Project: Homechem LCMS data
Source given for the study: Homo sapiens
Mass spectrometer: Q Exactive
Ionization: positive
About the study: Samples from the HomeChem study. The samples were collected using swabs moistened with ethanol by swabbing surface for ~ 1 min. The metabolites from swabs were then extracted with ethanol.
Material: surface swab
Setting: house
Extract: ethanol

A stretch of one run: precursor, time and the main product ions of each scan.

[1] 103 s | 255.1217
86.0392   55 | 95.0491   119 | 107.0956   53 | 109.0649   62 | 111.0807   63 | 123.0804   80 | 125.0599   70 | 131.1192   57 | 137.0597   101 | 149.0968   76 | 155.9609   64 | 159.0809   83 | 177.0907   110 | 195.1009   114 | 209.0440   91 | 219.1015   85 | 237.1112   208 | 255.1205   1000

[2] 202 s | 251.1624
79.0544   72 | 81.0700   96 | 91.0541   69 | 93.0699   142 | 95.0491   87 | 95.0854   96 | 99.0441   126 | 105.0698   136 | 107.0855   147 | 109.0648   150 | 119.0855   95 | 121.0646   109 | 121.1013   81 | 123.0803   110 | 131.0855   103 | 133.1011   111 | 135.0805   98 | 145.1011   101 | 147.1167   114 | 149.0965   104 | 159.1172   85 | 163.1116   91 | 173.1323   91 | 175.1119   125 | 191.1428   95 | 233.1173   96 | 233.1537   149 | 251.1620   1000

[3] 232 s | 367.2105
79.0543   84 | 81.0701   129 | 93.0698   118 | 95.0491   93 | 95.0855   132 | 97.0647   86 | 99.0439   157 | 105.0700   114 | 107.0854   126 | 109.0647   79 | 109.1013   85 | 111.0805   84 | 119.0854   104 | 121.1012   87 | 123.0803   129 | 125.0599   90 | 125.0961   123 | 133.1016   75 | 137.0960   95 | 145.1017   75 | 149.0963   131 | 163.1114   98 | 165.0908   119 | 183.1015   86 | 205.1219   77 | 275.2005   174 | 349.1992   173 | 367.2091   1000

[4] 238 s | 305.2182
81.0699   556 | 85.0396   387 | 93.0699   632 | 95.0490   544 | 95.0856   381 | 99.0441   362 | 105.0699   402 | 107.0855   473 | 109.0648   461 | 114.0662   392 | 119.0857   450 | 121.0647   387 | 121.1010   376 | 123.0803   501 | 131.0857   386 | 133.1011   417 | 135.0804   1000 | 147.0803   339 | 149.0958   452 | 157.1012   356 | 159.1165   365 | 161.0963   508 | 163.1114   512 | 175.1115   352 | 245.1166   476 | 259.1696   357 | 287.1638   722 | 287.2002   347

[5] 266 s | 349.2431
85.0647   495 | 91.0540   376 | 93.0698   764 | 95.0489   504 | 95.0855   512 | 99.0440   929 | 105.0699   471 | 107.0855   473 | 109.0646   768 | 111.0804   428 | 119.0856   490 | 121.0646   544 | 121.1011   642 | 123.0806   689 | 133.1008   538 | 135.0800   849 | 139.0749   391 | 145.1009   593 | 147.1163   470 | 149.0959   623 | 151.1117   377 | 161.0960   466 | 163.1120   625 | 165.0910   596 | 179.1065   404 | 191.1063   401 | 205.1216   676 | 331.1903   1000

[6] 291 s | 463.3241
81.0698   704 | 93.0697   948 | 95.0491   454 | 95.0853   796 | 97.0647   423 | 105.0699   460 | 107.0853   973 | 109.0649   854 | 109.1012   699 | 111.0803   496 | 119.0855   614 | 121.1009   664 | 123.0802   653 | 125.0960   1000 | 133.1013   508 | 135.0800   399 | 135.1166   469 | 139.0752   451 | 145.1006   512 | 147.1167   490 | 149.0957   567 | 151.1119   581 | 153.0911   566 | 155.1068   404 | 159.1163   479 | 163.1112   768 | 209.1164   766 | 445.2933   510

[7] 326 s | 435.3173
81.0701   505 | 83.0855   420 | 93.0699   804 | 95.0856   831 | 99.0809   445 | 105.0699   974 | 107.0855   1000 | 111.0804   520 | 119.0856   794 | 121.1011   548 | 123.0805   816 | 123.1162   521 | 125.0959   770 | 127.0753   339 | 133.1013   947 | 135.0806   534 | 144.0740   392 | 145.1015   425 | 147.1165   415 | 151.1122   357 | 161.0966   657 | 163.1115   773 | 201.1597   449 | 253.0654   355 | 284.3104   355 | 387.2793   361 | 417.2662   536 | 435.3201   710

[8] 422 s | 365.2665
81.0699   100 | 83.0857   46 | 95.0857   103 | 97.1015   49 | 99.0861   37 | 105.0699   59 | 107.0854   54 | 109.1009   78 | 119.0856   68 | 121.1011   59 | 133.1014   68 | 135.1166   50 | 275.7869   46 | 365.2662   1000

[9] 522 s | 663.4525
82.8706   21 | 135.0878   19 | 287.0535   21 | 327.0780   240 | 383.1404   493 | 439.2034   719 | 495.2654   1000 | 521.1237   26 | 551.3268   397 | 607.3903   208 | 663.4532   59
